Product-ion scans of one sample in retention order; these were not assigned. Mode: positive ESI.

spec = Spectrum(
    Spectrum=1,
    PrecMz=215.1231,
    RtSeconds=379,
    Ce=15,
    peak_list=[(106.947,8),(108.899,6),(114.948,7),(117.008,8),(118.913,20),(127.926,11),(130.917,3),(132.899,3),(136.823,9),(138.983,9),(139.000,3),(143.079,5),(144.041,4),(146.179,8),(151.146,3),(157.095,10),(158.067,5),(160.097,4),(178.899,3),(182.061,7),(197.074,3),(200.096,7),(215.124,100)]
)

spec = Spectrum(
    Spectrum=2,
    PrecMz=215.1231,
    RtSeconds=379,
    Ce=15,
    peak_list=[(111.038,6),(112.983,8),(134.042,15),(136.925,5),(160.109,5),(168.092,9),(194.091,4),(198.123,7),(215.125,100)]
)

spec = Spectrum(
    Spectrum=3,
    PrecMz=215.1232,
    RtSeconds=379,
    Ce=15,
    peak_list=[(61.950,5),(66.037,9),(82.094,5),(87.037,8),(89.998,11),(94.971,6),(109.906,13),(111.034,12),(112.893,13),(127.070,7),(127.873,10),(130.983,12),(141.151,10),(142.969,5),(144.902,10),(160.106,7),(160.864,7),(169.922,8),(174.007,7),(186.788,5),(190.005,7),(201.113,11),(202.810,8),(209.864,7),(215.123,100)]
)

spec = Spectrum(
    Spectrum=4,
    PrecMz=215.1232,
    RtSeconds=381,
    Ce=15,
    peak_list=[(93.050,7),(127.068,4),(173.077,8),(215.123,100)]
)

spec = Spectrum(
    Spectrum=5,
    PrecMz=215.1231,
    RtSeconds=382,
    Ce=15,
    peak_list=[(83.041,19),(85.022,10),(88.946,7),(116.887,7),(132.894,18),(159.101,6),(174.096,8),(215.121,40),(215.125,100)]
)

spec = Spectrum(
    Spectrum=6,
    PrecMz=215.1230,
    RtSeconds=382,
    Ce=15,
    peak_list=[(80.898,9),(101.000,17),(119.078,22),(122.941,9),(128.939,8),(130.975,13),(136.927,6),(144.048,8),(155.061,5),(156.073,20),(157.082,7),(158.205,5),(179.150,5),(182.017,7),(192.871,14),(202.893,21),(203.139,7),(204.219,18),(205.839,12),(215.122,100)]
)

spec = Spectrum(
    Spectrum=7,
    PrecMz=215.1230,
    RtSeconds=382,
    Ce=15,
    peak_list=[(72.954,5),(96.029,4),(97.868,3),(106.062,8),(112.987,3),(131.044,16),(134.937,4),(136.962,3),(141.066,24),(144.048,11),(174.989,12),(175.107,13),(201.103,22),(215.124,100)]
)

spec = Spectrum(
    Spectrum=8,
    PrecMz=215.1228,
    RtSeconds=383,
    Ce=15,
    peak_list=[(71.073,6),(75.944,3),(82.919,4),(85.987,3),(90.093,8),(106.949,8),(107.061,4),(114.947,6),(154.195,5),(155.065,11),(156.942,3),(164.969,3),(165.084,3),(174.024,7),(188.859,3),(189.021,12),(195.062,4),(202.180,5),(208.876,15),(215.121,100)]
)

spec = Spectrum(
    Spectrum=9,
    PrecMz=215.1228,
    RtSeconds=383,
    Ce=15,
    peak_list=[(118.916,9),(127.066,9),(133.974,10),(136.922,10),(136.926,13),(140.954,26),(184.071,8),(189.142,23),(195.905,16),(215.120,100),(215.126,50)]
)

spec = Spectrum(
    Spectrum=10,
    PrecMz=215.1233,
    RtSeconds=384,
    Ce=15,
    peak_list=[(70.952,13),(72.022,17),(82.907,13),(82.975,11),(87.015,8),(90.904,15),(108.963,10),(115.049,10),(119.019,11),(125.110,15),(127.038,16),(130.058,12),(136.927,6),(144.077,18),(161.088,9),(174.967,5),(177.965,6),(179.790,5),(180.993,5),(192.979,8),(199.222,12),(203.134,18),(215.121,100)]
)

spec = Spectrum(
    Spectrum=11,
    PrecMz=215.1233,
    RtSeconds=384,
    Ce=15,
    peak_list=[(83.045,5),(114.947,8),(124.966,8),(125.959,4),(147.988,3),(155.061,9),(172.902,15),(215.123,100)]
)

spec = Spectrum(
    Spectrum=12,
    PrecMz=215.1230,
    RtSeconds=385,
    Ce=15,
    peak_list=[(67.054,4),(82.974,6),(90.897,2),(118.918,13),(122.158,8),(135.072,3),(137.105,3),(137.823,6),(140.184,5),(141.008,4),(146.830,3),(147.992,2),(149.972,2),(151.821,5),(152.039,6),(155.065,4),(157.080,7),(168.808,3),(174.008,5),(185.064,5),(186.122,2),(187.025,7),(193.833,3),(203.987,2),(215.122,100)]
)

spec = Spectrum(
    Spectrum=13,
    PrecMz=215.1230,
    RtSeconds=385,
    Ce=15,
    peak_list=[(101.056,7),(116.925,7),(127.070,5),(134.934,3),(136.915,11),(148.997,12),(157.022,4),(183.144,5),(210.265,8),(215.124,100)]
)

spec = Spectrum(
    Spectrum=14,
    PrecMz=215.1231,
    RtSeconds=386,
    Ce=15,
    peak_list=[(83.091,4),(92.074,8),(98.033,8),(98.938,7),(111.038,14),(111.093,8),(114.946,11),(123.007,4),(128.163,6),(132.981,8),(136.926,18),(143.066,7),(143.905,16),(152.052,4),(154.065,10),(156.994,7),(199.001,7),(202.177,6),(207.075,7),(209.898,8),(215.122,100)]
)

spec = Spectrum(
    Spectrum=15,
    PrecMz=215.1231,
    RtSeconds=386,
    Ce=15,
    peak_list=[(67.046,9),(104.045,4),(118.917,8),(126.953,3),(150.132,9),(154.980,4),(197.127,4),(197.136,8),(215.122,100)]
)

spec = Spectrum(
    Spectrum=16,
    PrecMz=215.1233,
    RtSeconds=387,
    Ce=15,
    peak_list=[(86.964,7),(99.113,8),(105.063,9),(118.919,9),(122.121,9),(124.948,18),(133.176,18),(136.928,12),(147.864,10),(151.883,7),(156.067,7),(158.965,7),(159.860,11),(168.979,13),(171.095,4),(174.856,6),(182.076,8),(186.782,5),(192.166,5),(192.955,13),(194.940,4),(208.150,6),(215.122,100)]
)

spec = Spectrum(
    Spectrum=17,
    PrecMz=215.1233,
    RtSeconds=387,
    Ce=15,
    peak_list=[(55.046,3),(96.885,2),(112.988,12),(114.965,8),(215.123,100)]
)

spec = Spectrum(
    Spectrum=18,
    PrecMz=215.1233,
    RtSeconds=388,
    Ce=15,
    peak_list=[(63.018,10),(69.941,15),(73.939,6),(83.042,12),(89.054,6),(101.053,14),(111.036,5),(116.924,7),(117.132,5),(118.916,20),(124.957,12),(143.069,16),(161.937,5),(172.138,15),(174.078,5),(176.816,16),(178.041,10),(182.938,11),(185.826,12),(194.092,5),(201.037,7),(215.121,100)]
)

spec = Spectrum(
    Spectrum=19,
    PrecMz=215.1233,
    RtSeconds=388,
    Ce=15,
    peak_list=[(96.862,12),(118.058,20),(118.914,9),(128.055,9),(131.079,14),(136.924,19),(155.064,15),(155.070,21),(161.131,21),(201.061,6),(208.015,6),(215.120,61),(215.126,100)]
)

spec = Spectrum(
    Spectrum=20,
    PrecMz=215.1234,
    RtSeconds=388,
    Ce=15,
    peak_list=[(54.069,11),(72.072,5),(76.970,5),(80.943,9),(90.958,11),(96.990,5),(112.986,11),(113.054,9),(115.878,11),(119.042,10),(132.054,6),(132.901,7),(135.178,9),(137.055,6),(137.830,16),(140.955,24),(142.104,7),(142.881,11),(154.016,11),(155.081,10),(158.973,8),(159.986,10),(169.159,5),(177.923,14),(180.050,6),(215.121,100)]
)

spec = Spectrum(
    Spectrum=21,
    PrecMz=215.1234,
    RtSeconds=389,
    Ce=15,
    peak_list=[(118.912,11),(127.070,6),(133.920,5),(136.922,6),(144.942,11),(146.091,11),(155.062,7),(159.061,6),(160.934,6),(161.079,10),(183.098,9),(193.043,11),(215.123,100)]
)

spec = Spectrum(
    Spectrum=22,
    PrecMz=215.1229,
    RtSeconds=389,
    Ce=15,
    peak_list=[(52.976,11),(53.014,11),(53.944,10),(59.080,11),(101.043,6),(101.924,7),(107.000,6),(108.144,16),(113.958,7),(117.051,15),(128.171,7),(130.057,7),(136.937,8),(139.856,10),(144.993,22),(145.826,6),(146.865,5),(160.833,11),(171.954,5),(172.996,8),(176.879,9),(180.779,11),(191.995,10),(199.147,26),(207.052,11),(212.194,9),(215.121,100),(215.126,76)]
)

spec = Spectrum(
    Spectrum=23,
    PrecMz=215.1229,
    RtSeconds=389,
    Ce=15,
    peak_list=[(99.039,10),(114.946,6),(116.924,4),(118.912,6),(118.916,8),(122.953,15),(166.005,8),(171.081,7),(175.012,8),(185.118,10),(187.099,7),(198.133,6),(215.123,100)]
)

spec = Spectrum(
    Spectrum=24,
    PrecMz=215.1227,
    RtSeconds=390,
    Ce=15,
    peak_list=[(55.049,4),(84.893,7),(87.891,3),(99.081,6),(104.080,5),(107.923,5),(109.093,8),(118.913,8),(132.933,4),(135.923,5),(136.924,6),(138.925,8),(146.083,6),(155.066,8),(166.897,4),(172.985,9),(174.813,9),(174.989,9),(184.177,7),(185.094,28),(185.799,4),(203.068,3),(205.849,6),(215.122,100)]
)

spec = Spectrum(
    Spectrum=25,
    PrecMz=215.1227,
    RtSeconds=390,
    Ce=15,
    peak_list=[(83.043,3),(125.019,2),(138.959,2),(140.951,5),(141.002,7),(155.063,6),(156.158,3),(162.085,3),(215.122,100)]
)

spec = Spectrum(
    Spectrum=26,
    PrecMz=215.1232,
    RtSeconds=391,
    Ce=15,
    peak_list=[(65.078,8),(95.023,12),(99.037,9),(111.037,8),(115.049,5),(124.910,15),(127.912,3),(128.955,3),(132.008,4),(134.936,5),(136.917,4),(140.128,3),(143.065,6),(148.932,8),(151.845,4),(155.067,12),(163.207,6),(171.045,7),(173.047,9),(174.005,7),(185.109,3),(187.949,3),(206.827,21),(215.122,100)]
)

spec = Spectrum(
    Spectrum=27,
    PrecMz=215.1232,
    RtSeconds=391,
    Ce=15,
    peak_list=[(83.041,5),(91.050,3),(111.037,2),(116.926,3),(118.061,3),(118.914,4),(121.025,6),(147.990,7),(151.839,3),(160.827,4),(166.019,7),(187.051,3),(215.123,100)]
)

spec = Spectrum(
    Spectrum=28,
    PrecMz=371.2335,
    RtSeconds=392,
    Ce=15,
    peak_list=[(59.969,31),(71.964,25),(109.027,26),(131.949,25),(131.963,30),(161.041,44),(175.113,52),(188.932,48),(213.050,77),(213.108,59),(221.980,31),(241.951,38),(290.035,69),(294.307,33),(294.861,27),(307.022,53),(307.685,30),(316.960,33),(328.078,53),(333.017,53),(334.094,53),(335.723,100),(336.193,25),(342.728,52),(344.697,25),(353.260,41),(357.159,92),(371.231,34)]
)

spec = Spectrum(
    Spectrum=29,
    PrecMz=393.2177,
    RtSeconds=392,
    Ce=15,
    peak_list=[(141.112,1),(177.097,2),(233.838,1),(247.049,4),(270.196,1),(284.241,2),(289.088,4),(315.953,1),(316.830,3),(390.163,2),(393.219,100)]
)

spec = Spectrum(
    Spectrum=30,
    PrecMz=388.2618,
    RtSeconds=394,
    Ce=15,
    peak_list=[(89.054,27),(91.059,7),(121.020,17),(123.884,8),(133.080,43),(162.874,24),(177.112,100),(180.019,15),(185.835,7),(186.093,12),(189.020,12),(192.893,12),(214.953,36),(233.214,23),(256.731,10),(265.043,18),(271.865,9),(370.981,28),(371.231,17)]
)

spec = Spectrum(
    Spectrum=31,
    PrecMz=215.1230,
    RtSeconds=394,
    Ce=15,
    peak_list=[(83.043,10),(85.059,4),(89.014,6),(111.036,5),(121.023,9),(133.920,8),(147.995,7),(157.019,3),(173.084,6),(201.042,3),(215.124,100)]
)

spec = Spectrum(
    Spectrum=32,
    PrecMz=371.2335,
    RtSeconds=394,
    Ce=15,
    peak_list=[(160.931,43),(167.988,76),(204.833,38),(208.841,88),(215.071,83),(219.975,76),(259.002,40),(261.824,57),(280.985,100),(356.113,45)]
)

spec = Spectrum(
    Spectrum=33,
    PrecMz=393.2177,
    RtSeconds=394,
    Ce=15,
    peak_list=[(84.952,3),(107.066,3),(150.026,2),(189.879,12),(198.929,2),(245.267,2),(255.081,1),(334.871,2),(352.973,2),(359.961,3),(364.737,2),(390.956,2),(393.215,100)]
)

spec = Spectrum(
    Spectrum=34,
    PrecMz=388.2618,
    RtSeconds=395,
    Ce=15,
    peak_list=[(89.053,53),(133.079,27),(136.896,25),(159.061,20),(161.052,37),(172.934,44),(177.109,100),(196.934,8),(229.920,11),(248.819,26),(249.008,8),(312.948,17),(327.200,22),(329.874,7),(369.980,11),(371.224,23),(371.237,12),(373.204,17)]
)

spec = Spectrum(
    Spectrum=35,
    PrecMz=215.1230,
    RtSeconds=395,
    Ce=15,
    peak_list=[(68.044,3),(113.843,10),(114.948,3),(116.925,4),(127.987,21),(144.071,7),(147.067,6),(148.985,8),(154.972,7),(155.064,5),(162.090,6),(169.899,18),(177.201,8),(183.128,13),(186.054,4),(195.028,11),(196.111,4),(202.122,9),(215.123,100)]
)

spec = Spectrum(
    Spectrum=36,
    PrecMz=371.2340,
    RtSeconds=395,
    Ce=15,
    peak_list=[(83.002,20),(95.042,37),(96.933,54),(133.006,31),(196.845,29),(203.875,82),(242.970,23),(244.045,17),(256.272,32),(258.161,100),(297.350,76),(331.862,61),(333.811,37),(355.094,43),(363.171,17)]
)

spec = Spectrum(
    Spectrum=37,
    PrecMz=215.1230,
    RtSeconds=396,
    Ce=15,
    peak_list=[(92.892,8),(94.889,8),(118.917,17),(127.067,5),(132.958,2),(134.934,3),(140.911,3),(173.076,8),(176.943,3),(194.891,5),(215.122,100)]
)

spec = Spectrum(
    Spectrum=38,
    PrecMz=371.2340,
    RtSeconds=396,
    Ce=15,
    peak_list=[(89.054,78),(121.908,24),(133.082,62),(163.145,54),(171.854,56),(174.007,49),(179.033,58),(204.227,69),(218.937,100),(227.975,27),(251.094,66),(333.044,53)]
)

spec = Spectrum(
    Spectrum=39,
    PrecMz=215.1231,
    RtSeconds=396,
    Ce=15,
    peak_list=[(54.918,23),(61.985,7),(85.096,16),(96.024,5),(111.851,22),(115.130,4),(118.057,20),(118.917,7),(123.017,12),(131.020,8),(134.934,6),(135.917,4),(150.034,7),(158.802,16),(182.082,9),(191.207,14),(198.034,13),(215.125,100)]
)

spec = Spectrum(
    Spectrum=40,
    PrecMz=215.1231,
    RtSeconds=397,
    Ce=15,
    peak_list=[(100.953,4),(118.916,3),(144.078,4),(145.079,4),(154.973,12),(173.025,7),(215.123,100)]
)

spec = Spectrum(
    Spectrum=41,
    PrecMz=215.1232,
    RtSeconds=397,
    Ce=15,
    peak_list=[(58.983,13),(62.996,10),(98.970,8),(99.902,5),(100.124,10),(106.949,16),(131.081,13),(131.923,5),(146.058,12),(159.919,5),(161.884,5),(173.121,18),(177.067,12),(177.095,21),(193.001,19),(195.770,7),(196.798,13),(198.027,11),(213.147,5),(215.120,45),(215.125,100)]
)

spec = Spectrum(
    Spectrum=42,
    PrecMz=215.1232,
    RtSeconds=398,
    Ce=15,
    peak_list=[(109.096,8),(118.916,11),(134.936,3),(191.079,2),(212.971,3),(215.122,100)]
)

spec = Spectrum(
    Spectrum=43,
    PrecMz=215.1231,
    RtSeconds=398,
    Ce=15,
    peak_list=[(51.046,3),(71.073,2),(79.040,3),(99.922,7),(106.890,5),(106.946,2),(120.911,3),(122.986,5),(124.847,2),(124.959,3),(150.908,4),(158.954,4),(179.095,12),(183.197,5),(184.079,7),(186.082,4),(189.894,3),(193.903,3),(199.903,2),(215.125,100)]
)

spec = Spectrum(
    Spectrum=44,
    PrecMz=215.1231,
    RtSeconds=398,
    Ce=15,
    peak_list=[(112.983,7),(118.060,6),(129.064,4),(130.072,10),(131.045,16),(136.922,6),(154.839,5),(157.020,15),(157.993,5),(204.056,31),(215.124,100)]
)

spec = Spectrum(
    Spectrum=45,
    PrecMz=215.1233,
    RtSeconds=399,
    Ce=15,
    peak_list=[(63.890,3),(64.054,15),(69.959,4),(86.944,3),(104.964,5),(105.954,6),(106.863,7),(108.007,5),(110.982,4),(112.130,3),(112.983,7),(117.055,5),(117.064,5),(118.915,7),(126.876,9),(135.026,4),(145.071,3),(147.813,10),(148.829,4),(151.856,8),(176.812,10),(178.169,5),(178.908,6),(187.194,7),(187.798,6),(190.920,5),(191.201,3),(215.124,100)]
)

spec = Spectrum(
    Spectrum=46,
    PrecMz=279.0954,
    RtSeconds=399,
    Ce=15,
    peak_list=[(122.990,3),(123.062,3),(129.066,4),(134.017,6),(137.023,4),(144.040,16),(154.070,17),(154.075,6),(158.934,6),(160.110,4),(160.903,6),(170.028,9),(172.034,4),(181.160,4),(194.010,6),(201.045,69),(202.044,4),(202.049,5),(211.834,6),(218.038,3),(220.131,3),(225.252,3),(233.090,4),(234.095,4),(235.041,7),(235.050,5),(254.127,7),(279.096,100)]
)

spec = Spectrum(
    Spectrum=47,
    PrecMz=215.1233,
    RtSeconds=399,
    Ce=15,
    peak_list=[(100.983,8),(114.977,2),(115.944,5),(118.058,5),(130.061,7),(172.982,2),(175.131,5),(177.993,2),(202.100,3),(215.123,100)]
)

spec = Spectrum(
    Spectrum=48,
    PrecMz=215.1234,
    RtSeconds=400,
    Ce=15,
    peak_list=[(66.028,7),(76.039,3),(111.038,4),(118.008,8),(123.111,3),(128.055,6),(133.925,4),(139.915,10),(146.134,3),(150.933,10),(155.064,3),(156.885,5),(171.074,6),(174.050,5),(176.954,7),(180.131,5),(180.850,4),(182.947,6),(195.058,8),(198.123,3),(201.778,3),(202.074,5),(202.834,3),(204.080,5),(215.122,100)]
)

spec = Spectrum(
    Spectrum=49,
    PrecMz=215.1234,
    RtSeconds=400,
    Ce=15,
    peak_list=[(99.901,12),(112.985,4),(116.927,8),(118.059,7),(124.033,12),(130.920,7),(136.925,13),(158.124,5),(160.830,5),(168.137,10),(168.992,9),(174.076,7),(215.122,100)]
)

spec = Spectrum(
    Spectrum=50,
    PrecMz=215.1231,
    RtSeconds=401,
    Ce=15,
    peak_list=[(51.080,8),(69.028,4),(99.094,3),(106.946,6),(109.023,4),(112.988,4),(115.045,3),(117.131,7),(132.055,7),(140.953,4),(142.857,6),(154.061,12),(166.072,3),(166.876,4),(171.851,6),(172.984,4),(174.100,5),(187.169,5),(197.112,16),(215.124,100)]
)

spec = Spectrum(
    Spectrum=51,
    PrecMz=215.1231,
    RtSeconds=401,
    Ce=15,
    peak_list=[(98.955,12),(136.927,12),(138.976,5),(140.955,18),(144.077,9),(158.896,6),(169.096,8),(171.076,16),(191.080,5),(215.123,100)]
)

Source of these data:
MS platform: Waters SYNAPT G2-S
